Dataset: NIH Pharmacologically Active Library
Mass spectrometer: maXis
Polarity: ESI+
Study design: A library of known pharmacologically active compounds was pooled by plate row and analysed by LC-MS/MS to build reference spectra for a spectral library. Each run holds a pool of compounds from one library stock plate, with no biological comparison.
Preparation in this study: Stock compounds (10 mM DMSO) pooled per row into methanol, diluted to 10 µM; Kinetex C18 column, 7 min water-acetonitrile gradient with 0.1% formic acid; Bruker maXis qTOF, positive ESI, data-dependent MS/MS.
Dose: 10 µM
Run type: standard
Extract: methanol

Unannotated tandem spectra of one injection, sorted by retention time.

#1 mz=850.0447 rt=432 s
185.114	100
686.432	55
186.094	50
807.981	36
190.133	35
190.156	30
685.440	29
109.965	21
188.095	20
191.170	19
808.025	19
641.230	19
275.111	19
658.782	18
666.302	18
368.986	18
183.084	17
847.553	17
848.526	17
59.035	17
439.199	17
809.447	17
184.106	16
173.080	16
188.147	16
470.932	16
737.469	16
808.983	16
572.631	15
729.201	15
353.848	15
660.709	15
473.956	14
563.967	14
626.423	14
685.290	14

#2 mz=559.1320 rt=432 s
559.133	100
150.063	31
149.106	28
252.124	28
107.962	25
123.115	25
225.039	25
497.216	24
389.240	24
305.012	23
538.378	23
184.874	23
201.914	23
531.311	23
358.072	22
553.303	21
551.385	20
473.358	19
301.173	18
470.245	18
244.056	18
291.144	18
557.407	17
221.018	16
518.380	16
226.037	13
557.317	10
292.702	10

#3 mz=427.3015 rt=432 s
427.302	100
352.692	22
109.050	20
125.066	20
226.960	20
210.093	18
295.227	17
378.199	17
387.103	15
387.212	15
410.293	15
226.154	14
324.204	14
350.244	14
425.415	14
311.284	13
271.236	11
337.884	11
425.231	11
210.194	9
132.091	8
191.184	5
424.878	5

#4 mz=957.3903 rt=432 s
650.244	100
649.240	93
685.433	54
438.156	49
651.247	39
291.165	38
299.203	31
298.253	30
686.452	28
331.138	27
395.100	21
267.161	20
298.155	20
386.093	19
439.156	18
486.227	18
551.332	18
291.253	18
295.112	18
329.114	18
438.095	17
299.180	17
530.238	17
291.121	16
295.148	16
384.936	16
438.203	16
663.449	16
199.934	16
275.726	16
325.183	16
341.089	16
297.235	15
319.125	15
470.314	15
293.134	15

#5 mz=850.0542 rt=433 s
808.012	100
685.426	72
686.432	49
186.120	39
184.109	36
189.138	35
809.016	24
272.086	21
686.443	21
191.126	20
808.110	19
120.877	19
675.990	19
102.058	19
188.138	18
692.405	18
185.999	18
192.168	18
190.121	18
117.091	17
187.171	17
190.160	17
186.101	16
187.094	16
123.098	16
186.108	16
266.930	16
305.092	15
517.913	15
687.416	15
188.097	14
288.012	14
325.179	14
543.956	14
189.068	14
655.980	14

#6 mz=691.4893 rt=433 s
688.443	100
691.497	53
687.437	36
689.440	23
535.439	13
555.866	13
123.117	12
232.086	12
415.222	12
685.660	12
415.137	11
560.277	11
688.336	11
309.278	11
663.441	11
430.310	11
449.304	10
230.996	10
487.057	10
631.169	10
686.442	10
496.271	9
559.255	9
688.900	9
439.191	9
348.172	9
495.272	8
316.725	8
446.083	8
554.497	8
589.808	8
423.414	7
376.919	7
552.320	7
353.800	7
685.889	7

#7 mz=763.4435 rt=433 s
685.429	100
686.433	60
331.183	29
226.047	28
725.229	28
377.244	26
745.485	26
551.325	24
758.765	24
609.399	24
609.345	23
149.048	22
681.419	22
647.444	21
383.134	20
663.471	20
725.362	20
727.348	20
316.109	19
441.455	19
478.864	19
660.427	19
459.295	19
726.401	19
582.344	19
242.088	18
547.717	18
686.485	18
234.911	18
639.241	18
685.537	18
691.368	18
709.329	18
345.200	17
591.360	17
671.573	17

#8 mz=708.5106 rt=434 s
495.264	100
551.329	49
607.394	46
439.204	36
383.137	28
706.476	28
664.440	26
608.392	25
552.318	25
705.473	23
440.207	22
663.453	21
496.264	17
688.496	16
307.108	16
643.949	16
496.272	13
48.899	12
688.441	11
670.465	11
609.382	10
421.361	10
424.230	10
603.415	10
373.080	10
439.024	10
512.357	10
687.757	10
700.420	10
148.114	9
298.935	9
360.332	9
414.995	9
699.414	9
703.943	9
667.093	9

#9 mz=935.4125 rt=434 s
309.160	100
271.180	42
310.163	35
685.431	34
387.170	29
274.173	28
273.165	25
272.191	23
417.178	23
490.220	22
271.220	22
686.420	20
233.173	18
308.981	17
160.117	17
388.165	15
252.071	15
254.138	15
272.266	14
329.165	14
188.102	14
272.136	14
310.091	14
329.248	14
190.126	13
270.225	13
275.161	13
160.084	13
239.186	13
261.112	13
268.125	13
271.114	13
273.118	13
274.092	13
211.077	13
319.327	13

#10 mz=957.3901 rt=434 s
649.243	100
685.435	74
650.248	48
438.153	42
651.252	42
687.441	40
686.436	38
297.236	34
184.888	30
294.253	27
202.087	22
617.563	22
315.112	20
329.121	20
292.193	19
298.250	19
342.097	19
953.688	19
158.958	19
214.119	19
319.117	18
853.543	18
282.271	18
288.921	18
487.426	18
301.094	17
638.642	17
622.275	17
298.210	17
627.859	17
260.855	16
299.210	16
340.270	16
344.107	16
439.153	16
495.252	16

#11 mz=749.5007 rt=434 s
749.501	100
685.439	69
226.948	38
686.433	34
419.251	27
608.388	27
383.146	25
489.084	24
391.214	22
397.399	22
495.278	22
687.485	22
418.274	22
704.365	22
273.101	21
687.430	20
747.480	20
432.290	20
572.626	20
629.316	20
747.386	20
493.292	19
551.343	19
624.954	17
647.414	17
681.440	16
690.897	16
535.287	16
726.452	15
732.392	15
247.125	14
685.686	14
251.007	14
440.190	13
498.317	13
641.482	13

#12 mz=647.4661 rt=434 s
647.463	100
592.862	26
644.661	26
371.206	21
241.206	20
551.333	20
561.408	20
605.436	20
313.095	19
354.031	19
171.007	19
234.171	19
319.263	18
487.316	18
203.090	18
607.514	17
444.143	16
501.330	16
503.771	16
604.391	16
635.377	16
145.022	15
470.262	15
512.303	15
645.410	14
371.145	14
469.356	14
521.139	14
603.449	14
198.039	13
562.389	13
452.153	12
368.909	12
163.902	11
226.951	11
244.155	11
